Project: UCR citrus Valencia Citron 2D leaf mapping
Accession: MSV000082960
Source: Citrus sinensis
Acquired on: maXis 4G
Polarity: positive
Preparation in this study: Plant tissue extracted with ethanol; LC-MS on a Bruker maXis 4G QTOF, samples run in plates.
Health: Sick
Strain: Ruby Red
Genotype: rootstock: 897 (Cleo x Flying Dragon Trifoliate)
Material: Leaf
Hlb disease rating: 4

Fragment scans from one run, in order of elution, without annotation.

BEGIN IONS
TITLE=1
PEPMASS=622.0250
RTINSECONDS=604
105.032 4
122.995 3
195.124 3
230.974 4
247.933 6
250.915 3
265.946 3
275.915 3
287.968 5
290.920 4
372.946 5
389.085 3
390.086 4
418.097 4
419.134 17
455.990 4
457.978 3
475.993 5
477.985 5
485.909 4
536.801 3
540.011 6
542.022 4
554.711 3
558.014 4
591.632 5
620.430 3
622.032 100
END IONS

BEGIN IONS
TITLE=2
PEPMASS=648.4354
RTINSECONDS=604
111.046 6
169.086 6
187.097 25
227.086 5
227.130 8
241.216 100
242.223 12
245.137 37
246.140 9
310.162 4
335.188 3
348.184 4
373.189 22
409.263 5
413.134 4
413.180 28
427.274 4
427.308 9
427.365 4
431.231 11
432.234 4
441.119 6
453.212 8
613.390 21
614.393 8
631.417 5
632.407 4
648.429 17
END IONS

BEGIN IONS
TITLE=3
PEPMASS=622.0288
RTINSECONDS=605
107.085 3
177.127 4
211.027 3
227.961 3
242.044 4
247.920 3
248.981 4
250.956 4
287.949 5
289.940 3
302.070 3
324.059 4
331.949 4
347.071 3
347.178 3
352.937 4
371.967 4
411.981 3
419.140 14
462.454 4
475.994 4
479.933 3
481.949 4
540.008 11
558.022 5
579.407 3
614.633 3
622.027 100
END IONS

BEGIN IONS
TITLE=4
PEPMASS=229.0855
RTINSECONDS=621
89.939 5
119.950 4
143.038 8
145.950 6
147.040 15
148.038 6
163.921 8
163.940 7
165.960 9
175.038 6
181.953 12
186.955 7
186.990 9
187.070 7
187.095 11
203.123 12
204.989 6
212.100 7
229.083 100
END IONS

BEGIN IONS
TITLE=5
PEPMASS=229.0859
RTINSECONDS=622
90.976 9
98.976 9
119.964 7
119.976 10
142.992 7
159.045 18
163.966 6
175.038 19
176.039 6
181.953 18
182.065 6
186.953 9
186.973 7
187.072 7
204.964 15
205.055 9
213.053 8
214.059 6
214.078 8
229.084 100
END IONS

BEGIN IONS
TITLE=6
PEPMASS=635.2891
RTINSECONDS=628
191.032 10
232.934 12
323.113 11
329.174 13
332.296 11
343.814 11
367.014 10
385.140 16
402.194 14
417.182 20
433.210 12
448.204 14
467.946 12
476.220 10
503.250 13
509.371 12
547.255 17
548.266 16
551.182 13
562.734 11
575.249 26
576.272 16
588.939 13
591.746 12
592.512 10
599.301 13
608.294 11
635.292 100
END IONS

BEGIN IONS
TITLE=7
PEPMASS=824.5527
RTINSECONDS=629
81.071 41
97.062 13
111.078 10
123.116 21
134.101 10
161.132 16
163.069 14
195.020 14
215.142 9
259.203 24
269.173 23
275.204 21
333.242 30
335.259 72
336.256 15
465.208 10
519.288 19
523.355 10
529.393 44
530.396 28
569.429 10
611.462 52
612.462 11
743.431 100
744.442 26
811.480 10
822.028 14
824.553 43
END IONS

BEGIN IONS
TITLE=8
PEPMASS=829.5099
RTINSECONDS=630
109.034 10
130.054 7
132.088 7
145.054 7
156.119 7
243.090 8
244.050 7
309.112 7
334.251 8
339.178 10
465.210 8
466.205 8
507.399 14
519.294 22
520.297 26
530.425 8
612.465 8
713.427 8
731.428 7
743.432 99
744.438 56
745.442 22
746.447 8
811.486 17
825.976 29
827.500 9
827.978 15
829.502 100
END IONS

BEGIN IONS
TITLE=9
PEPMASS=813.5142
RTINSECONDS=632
121.098 7
137.106 8
147.118 6
161.134 9
165.058 6
191.170 5
241.217 19
242.202 8
245.139 6
314.114 7
325.861 6
328.100 6
335.251 14
336.251 6
341.176 8
504.937 8
519.280 6
520.295 8
527.723 6
535.284 18
542.395 8
612.479 7
688.793 8
729.559 6
761.860 6
774.525 7
799.432 7
813.509 100
END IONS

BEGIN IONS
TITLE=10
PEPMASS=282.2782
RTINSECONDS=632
90.978 14
97.100 17
100.075 13
109.093 15
116.974 8
127.131 10
132.089 8
142.125 14
189.878 9
205.894 12
208.885 11
215.885 9
220.872 10
228.895 19
231.896 9
235.879 8
236.879 9
240.266 11
241.212 11
245.019 17
251.908 28
253.892 8
259.890 16
261.900 17
264.227 8
265.260 9
279.898 8
282.279 100
END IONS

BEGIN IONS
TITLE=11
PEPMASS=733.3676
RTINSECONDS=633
214.156 9
231.172 11
263.025 11
278.249 9
302.246 8
431.198 12
438.703 11
475.095 10
475.164 10
476.217 10
483.371 11
491.841 12
504.134 9
534.785 10
535.236 24
535.297 9
576.295 13
608.309 14
632.055 9
636.226 10
636.298 100
637.209 10
637.286 41
639.311 11
642.264 9
677.732 13
690.904 9
733.358 12
END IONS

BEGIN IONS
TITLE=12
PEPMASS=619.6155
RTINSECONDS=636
97.101 3
109.103 2
117.069 2
149.130 2
156.139 2
170.155 2
205.986 2
223.931 2
226.223 2
240.226 3
275.276 8
275.964 2
290.926 4
293.290 6
309.951 4
310.310 100
311.313 18
312.308 2
332.269 2
365.226 2
413.967 2
602.053 2
619.609 4
END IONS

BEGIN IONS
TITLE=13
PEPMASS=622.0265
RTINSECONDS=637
111.115 5
114.091 4
183.957 5
194.963 5
242.933 5
245.908 4
245.937 5
249.945 4
250.980 4
260.941 4
269.932 7
291.935 4
310.314 22
312.273 7
354.928 4
395.978 5
403.222 7
414.771 5
419.135 4
469.670 6
475.990 8
477.997 9
539.967 7
540.008 10
554.902 5
581.022 5
619.276 4
622.025 100
END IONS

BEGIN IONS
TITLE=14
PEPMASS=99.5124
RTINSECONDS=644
87.006 29
88.005 50
95.945 34
96.969 18
97.008 100
98.011 43
END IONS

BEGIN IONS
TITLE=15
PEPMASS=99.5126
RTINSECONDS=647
82.066 15
89.006 22
97.009 100
98.008 39
END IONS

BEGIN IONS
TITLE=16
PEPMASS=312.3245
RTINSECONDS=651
83.084 3
105.031 6
149.063 4
239.235 5
264.870 6
268.292 5
269.202 5
277.293 5
282.133 6
305.852 5
310.255 5
310.307 19
312.329 100
END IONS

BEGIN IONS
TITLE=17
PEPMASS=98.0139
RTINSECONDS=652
87.006 72
88.003 37
98.013 100
END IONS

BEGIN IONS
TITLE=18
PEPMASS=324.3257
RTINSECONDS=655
97.063 14
97.099 14
98.986 28
100.073 20
101.070 18
115.963 27
117.962 17
123.112 17
139.111 25
142.124 20
149.125 30
163.150 26
220.872 21
232.861 15
233.900 40
235.887 23
236.881 17
243.894 39
250.902 17
256.888 19
261.897 97
262.873 28
263.905 25
279.903 100
289.290 51
305.188 22
307.301 34
308.310 26
END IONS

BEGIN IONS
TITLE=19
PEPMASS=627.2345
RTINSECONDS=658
185.008 4
186.894 3
297.081 4
335.141 5
337.274 3
344.779 4
349.219 4
352.141 3
375.719 3
379.181 3
438.767 3
476.217 4
481.173 5
494.189 7
497.195 5
503.260 4
526.192 4
532.245 3
539.218 4
540.185 5
541.178 3
541.212 3
567.214 10
570.224 3
597.080 3
599.253 4
624.064 5
627.236 100
END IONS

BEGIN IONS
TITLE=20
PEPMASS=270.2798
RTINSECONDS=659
84.083 9
181.229 5
211.091 5
251.899 8
253.284 15
253.997 7
268.242 5
268.273 8
270.278 100
END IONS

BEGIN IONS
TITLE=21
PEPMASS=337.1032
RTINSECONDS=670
114.982 7
128.949 7
298.312 6
310.105 7
312.076 6
332.826 6
335.196 6
335.248 5
335.335 4
337.105 100
END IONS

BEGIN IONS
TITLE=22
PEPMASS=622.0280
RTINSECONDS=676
157.115 5
165.940 6
205.102 5
209.911 6
223.243 5
245.937 8
312.258 5
312.327 75
313.328 14
314.333 6
382.956 6
384.698 6
416.196 5
436.178 5
443.189 4
452.831 5
473.236 8
475.987 9
492.248 5
495.688 5
539.971 7
540.000 16
554.028 5
562.279 5
594.743 5
619.375 5
620.302 5
622.032 100
END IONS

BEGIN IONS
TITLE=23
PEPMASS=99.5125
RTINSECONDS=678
80.973 14
88.005 52
89.005 19
92.952 13
96.009 12
97.009 100
98.007 17
END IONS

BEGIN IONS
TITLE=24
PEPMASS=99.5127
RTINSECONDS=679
88.003 57
96.989 23
97.011 100
97.062 14
98.000 33
END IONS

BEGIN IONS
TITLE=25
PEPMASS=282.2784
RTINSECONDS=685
83.085 83
84.044 24
84.079 24
99.018 23
107.089 24
113.134 31
115.966 19
139.151 22
185.151 29
190.879 33
209.902 28
217.908 20
220.882 21
228.897 49
233.902 83
238.891 30
239.067 22
240.270 24
243.890 19
251.908 23
253.896 19
259.905 20
261.892 61
265.251 20
274.908 23
276.916 40
279.908 67
282.277 100
END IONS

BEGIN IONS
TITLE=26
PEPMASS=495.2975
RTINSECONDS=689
97.065 8
122.062 8
159.115 8
172.820 6
244.845 7
277.904 9
280.852 10
283.099 7
311.861 8
326.733 8
346.793 8
356.719 7
364.324 8
378.820 6
395.989 7
410.116 15
410.694 7
415.757 8
424.703 8
430.777 8
431.300 7
443.347 6
444.839 7
446.811 8
470.733 12
493.222 8
493.396 8
495.304 100
END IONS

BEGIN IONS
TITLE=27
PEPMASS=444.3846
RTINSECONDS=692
90.974 8
122.094 8
150.089 14
151.101 9
154.953 8
162.905 8
176.154 14
226.951 13
262.218 8
281.791 11
305.041 7
350.985 8
373.802 7
375.716 9
376.838 8
377.165 11
389.357 19
394.732 8
400.801 7
401.003 9
413.091 7
416.391 100
417.351 9
417.388 43
421.695 8
428.288 7
442.350 13
444.386 52
END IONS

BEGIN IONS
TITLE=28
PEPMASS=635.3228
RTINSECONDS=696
80.948 5
184.893 3
189.052 4
289.859 3
324.840 4
338.140 3
379.954 3
382.753 5
418.177 4
420.226 4
424.726 3
434.215 3
445.224 3
446.216 4
447.222 14
460.194 4
460.242 6
461.232 6
507.240 4
519.246 5
535.266 4
548.293 3
551.289 3
561.286 25
562.297 8
563.300 4
606.278 3
635.325 100
END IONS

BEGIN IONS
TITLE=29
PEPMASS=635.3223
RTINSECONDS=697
141.073 4
197.222 4
234.882 5
251.181 6
256.011 4
285.790 4
300.888 5
404.744 5
420.229 7
430.657 6
433.230 4
447.217 6
448.439 5
460.237 7
461.231 6
462.237 4
505.205 6
519.274 7
533.254 17
534.257 14
535.306 8
536.268 5
561.286 24
563.311 11
564.286 4
633.291 5
633.460 6
635.326 100
END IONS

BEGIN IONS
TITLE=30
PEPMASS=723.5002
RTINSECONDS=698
81.071 7
82.947 8
123.117 7
135.104 7
175.142 9
184.885 9
185.052 8
188.152 8
192.908 8
221.936 8
224.939 8
244.212 8
245.232 7
263.233 16
264.239 7
335.265 7
337.268 11
551.485 7
575.524 8
578.517 7
595.457 10
597.400 16
597.491 100
598.491 38
599.502 28
719.385 8
721.478 11
723.510 15
END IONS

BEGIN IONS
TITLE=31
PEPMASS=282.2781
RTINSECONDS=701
81.069 9
114.090 12
126.966 8
168.081 9
192.875 9
193.864 6
199.873 8
210.876 7
213.073 9
221.991 6
230.869 7
240.103 6
240.268 10
242.275 15
243.876 7
246.891 8
246.912 12
248.912 10
258.899 18
259.905 9
261.893 62
262.894 15
263.887 9
265.250 21
280.264 15
282.278 100
END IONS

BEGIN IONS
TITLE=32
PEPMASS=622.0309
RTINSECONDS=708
107.967 5
162.906 4
185.943 5
190.903 9
212.839 5
241.921 4
247.937 6
282.981 4
287.169 4
288.923 4
290.835 4
290.920 5
291.937 5
317.171 5
389.124 5
393.303 4
413.986 4
415.981 5
420.240 5
438.101 6
457.976 4
473.237 4
476.002 4
540.005 6
555.635 5
619.368 5
619.607 4
622.028 100
END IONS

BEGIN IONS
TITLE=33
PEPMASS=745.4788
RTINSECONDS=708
117.958 6
127.035 7
148.998 40
151.001 6
226.952 8
245.222 6
260.076 6
300.786 7
306.278 7
339.286 6
417.705 6
437.053 6
465.236 9
489.239 6
491.692 6
493.568 6
550.510 6
559.343 7
573.495 7
597.456 6
598.498 7
599.497 29
616.533 8
619.457 13
620.461 12
661.517 7
741.982 10
745.484 100
END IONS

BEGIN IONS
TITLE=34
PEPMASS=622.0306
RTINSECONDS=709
184.900 5
204.974 5
214.995 6
215.180 5
217.070 6
243.917 8
245.935 6
249.911 8
252.868 5
254.922 6
273.061 6
284.802 11
287.952 11
319.067 5
325.274 5
331.952 5
336.929 5
349.975 11
459.170 5
475.991 5
492.384 6
540.000 21
556.628 5
561.194 6
562.281 7
562.799 6
570.285 6
622.031 100
END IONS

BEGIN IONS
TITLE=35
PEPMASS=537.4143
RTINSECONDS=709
95.065 11
99.080 11
161.126 12
171.118 17
180.144 12
189.136 17
207.132 12
211.202 15
238.904 12
257.094 15
269.862 12
281.177 70
282.179 28
284.809 14
293.051 15
300.312 15
313.271 37
313.283 49
313.789 10
314.277 14
316.289 14
337.113 11
371.157 12
446.696 12
509.778 14
519.406 100
520.419 30
521.412 11
END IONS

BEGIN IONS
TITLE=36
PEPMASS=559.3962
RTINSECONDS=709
101.033 67
101.072 56
145.084 100
145.106 79
175.016 74
184.883 62
208.908 62
241.905 69
247.124 59
255.854 79
270.246 56
281.181 49
302.826 69
303.161 100
386.734 46
392.894 82
404.757 56
408.735 51
409.729 54
497.729 46
508.957 46
510.812 79
512.703 69
532.379 62
536.863 59
538.517 77
538.978 46
557.372 46
END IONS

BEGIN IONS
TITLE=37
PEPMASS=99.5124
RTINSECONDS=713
88.005 25
97.010 100
END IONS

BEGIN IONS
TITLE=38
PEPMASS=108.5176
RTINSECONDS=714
87.005 100
97.947 47
98.012 42
END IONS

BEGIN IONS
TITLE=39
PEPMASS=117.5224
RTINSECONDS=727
76.935 100
END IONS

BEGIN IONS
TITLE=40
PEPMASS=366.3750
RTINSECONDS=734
83.088 27
111.114 7
136.117 14
139.141 10
144.137 10
153.937 12
156.142 15
157.106 7
170.151 11
175.078 13
182.165 8
184.890 9
187.986 8
195.182 9
205.194 11
237.220 7
251.246 10
275.280 7
282.130 15
296.305 11
303.051 8
331.323 15
347.235 7
349.318 9
350.893 8
364.260 8
364.367 7
366.377 100
END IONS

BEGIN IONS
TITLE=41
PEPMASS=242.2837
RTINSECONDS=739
95.060 5
101.069 6
114.957 7
115.052 7
115.960 12
116.937 5
185.885 4
198.953 4
199.216 7
201.054 9
201.975 7
210.890 6
215.856 6
226.096 5
228.891 15
232.930 7
238.882 3
240.232 8
242.282 100
END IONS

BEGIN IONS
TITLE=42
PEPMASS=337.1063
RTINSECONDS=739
89.060 6
133.967 4
139.111 6
142.161 6
151.098 6
170.897 6
193.192 7
204.074 4
206.890 4
229.143 7
260.100 4
269.034 4
270.965 3
321.235 4
332.659 3
335.221 3
335.263 5
337.103 100
END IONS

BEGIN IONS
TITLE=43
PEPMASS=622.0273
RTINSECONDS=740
163.903 5
168.074 6
184.078 4
206.965 4
211.106 5
245.939 10
246.925 7
248.926 6
254.278 4
268.988 5
273.131 5
281.960 5
285.815 6
287.120 4
288.931 5
312.947 4
324.284 5
331.956 12
331.988 6
390.747 4
415.984 5
432.757 6
498.967 5
540.012 8
555.314 5
576.357 5
619.419 7
622.028 100
END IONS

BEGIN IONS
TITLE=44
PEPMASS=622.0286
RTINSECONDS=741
152.979 5
184.892 3
206.973 5
216.919 3
226.938 4
228.907 3
229.925 3
237.046 3
249.899 4
268.004 4
275.959 5
286.830 4
289.944 3
290.932 4
292.933 3
313.277 3
331.956 3
349.940 6
457.034 3
475.984 3
478.971 4
492.372 3
506.427 3
540.010 11
550.729 5
558.535 3
620.019 4
622.026 100
END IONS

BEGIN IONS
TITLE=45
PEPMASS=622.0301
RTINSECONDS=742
87.044 6
183.951 7
184.888 14
201.046 7
241.944 9
245.938 9
269.938 7
282.943 7
284.812 7
287.950 9
292.942 6
295.083 7
306.081 7
331.975 7
334.927 7
352.809 6
352.942 10
377.043 6
445.243 6
449.450 7
489.367 6
540.008 25
558.028 6
559.812 7
580.251 6
619.356 10
620.490 8
622.025 100
END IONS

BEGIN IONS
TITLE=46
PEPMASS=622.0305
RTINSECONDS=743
93.068 4
162.909 8
167.999 5
190.905 7
193.122 4
225.040 5
245.939 4
247.034 5
253.146 7
269.936 4
282.313 4
289.943 8
314.242 6
330.999 4
352.943 6
372.937 4
423.183 4
450.738 4
466.329 4
478.001 6
481.689 6
540.007 12
586.740 5
618.421 4
619.491 10
619.916 4
620.468 6
622.027 100
END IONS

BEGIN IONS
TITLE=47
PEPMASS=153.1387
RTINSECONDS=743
99.058 9
111.094 9
112.040 9
113.081 12
125.111 6
135.925 8
153.140 100
END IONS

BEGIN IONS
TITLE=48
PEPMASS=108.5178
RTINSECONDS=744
88.004 83
98.015 100
END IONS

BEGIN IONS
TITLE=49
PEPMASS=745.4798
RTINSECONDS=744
135.122 10
148.999 70
190.902 14
281.146 13
301.212 10
369.880 12
403.395 12
447.720 12
448.304 11
489.276 12
523.678 14
534.714 10
570.432 10
571.463 12
573.489 12
590.997 10
598.497 24
599.495 35
600.510 24
601.491 12
602.519 12
619.470 16
620.480 15
653.123 12
678.748 11
742.478 11
743.464 15
745.489 100
END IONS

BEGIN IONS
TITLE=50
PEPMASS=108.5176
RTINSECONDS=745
97.012 33
99.512 100
108.519 42
END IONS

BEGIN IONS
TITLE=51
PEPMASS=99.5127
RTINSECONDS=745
83.084 22
88.004 53
97.009 100
END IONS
